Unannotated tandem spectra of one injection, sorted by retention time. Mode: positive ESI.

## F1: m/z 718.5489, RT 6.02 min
top, >50%: 577.5171 | high, 15-50%: 578.5259 | mid, 4-15%: 282.2777 / 579.5236 / 309.3066 / 83.0890 / 339.2863 / 265.2519 / 313.2711 / 239.2399 / 473.3439 / 444.3063 / 286.1913 / 575.5188

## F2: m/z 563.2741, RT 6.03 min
top, >50%: 563.2661 | high, 15-50%: 137.1351 | mid, 4-15%: 161.1374 / 504.2489 / 180.1478 / 277.0882 / 164.1568 / 489.2364 / 166.1684 / 176.1070 / 181.1588 / 225.1959 / 263.1457 / 318.1353

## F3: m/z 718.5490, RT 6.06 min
top, >50%: 577.5195 | high, 15-50%: 578.5311 | mid, 4-15%: 239.2359 / 282.2870 / 377.7438 / 579.5476 / 313.2697 / 641.1154 / 95.0904 / 247.2424 / 109.1028 / 646.7767 / 314.2749 / 98.1035

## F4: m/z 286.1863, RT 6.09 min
top, >50%: 286.1832 / 175.0650 | high, 15-50%: 186.0547 / 146.0608 | mid, 4-15%: 188.0714 / 202.0928 / 176.0688 / 174.0548 / 147.0723 / 187.0589 / 158.0614 / 284.2214 / 172.0785 / 201.0758

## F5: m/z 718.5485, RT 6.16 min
top, >50%: 577.5176 | high, 15-50%: 578.5254 / 239.2362 | mid, 4-15%: 265.2499 / 659.2861 / 313.2726 / 579.5211 / 340.2798 / 123.1144 / 68.0586 / 69.0666 / 716.9681 / 112.1261 / 308.3025

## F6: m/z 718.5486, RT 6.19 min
top, >50%: 577.5188 | high, 15-50%: 578.5255 | mid, 4-15%: 308.3002 / 265.2483 / 149.1354 / 283.2868 / 109.1007 / 323.2944 / 313.2761 / 135.1145 / 266.2460 / 95.0840 / 97.1021 / 272.2075

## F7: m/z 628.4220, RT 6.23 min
top, >50%: 628.4136 | mid, 4-15%: 326.2582 / 283.1795 / 144.0804 / 553.3040 / 133.0897 / 177.0978 / 375.2078 / 316.3070 / 322.3439 / 331.1929 / 605.4247 / 373.1241 / 358.3021

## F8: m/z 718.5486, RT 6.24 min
top, >50%: 577.5215 | high, 15-50%: 265.2599 / 578.5240 / 239.2405 / 579.5390 / 282.2744 | mid, 4-15%: 313.2722 / 308.3018 / 266.2565 / 109.0998 / 136.1217 / 117.0934 / 151.1427 / 480.3585

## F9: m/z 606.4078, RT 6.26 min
top, >50%: 562.3501 / 221.1427 / 168.0051 / 485.6945 / 287.1938 / 104.9940 / 232.1347 / 470.0333 / 603.4797 | high, 15-50%: 409.2143 / 375.2067 / 217.1190 / 277.1826 / 243.1193

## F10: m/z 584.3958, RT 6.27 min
top, >50%: 166.0856 / 437.3166 / 531.3638 / 438.3320 / 169.0394 / 244.1640 / 239.0812 / 239.1691 / 95.0464 / 211.1218 / 408.3302 / 523.1091 / 542.5597 / 421.2729

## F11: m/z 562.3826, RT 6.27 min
top, >50%: 181.1576 / 163.1478 | high, 15-50%: 155.1016 / 107.0878 / 332.1903 / 177.1143 / 182.1631 / 475.2020 / 153.1234 / 559.3981 / 193.1199 / 97.1081 / 164.1526 / 397.3409

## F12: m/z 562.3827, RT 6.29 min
top, >50%: 562.3743 | high, 15-50%: 181.1590 | mid, 4-15%: 163.1466 / 166.0857 / 135.0526 / 89.0604 / 111.0820 / 129.1265 / 97.0746 / 171.1389 / 95.0838 / 265.1026 / 122.1118 / 125.1023

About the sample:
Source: Pseudomonas aeruginosa
Instrument: microTOF LC
Extract: ethyl acetate/methanol
Genotype: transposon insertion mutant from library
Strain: PA14
Data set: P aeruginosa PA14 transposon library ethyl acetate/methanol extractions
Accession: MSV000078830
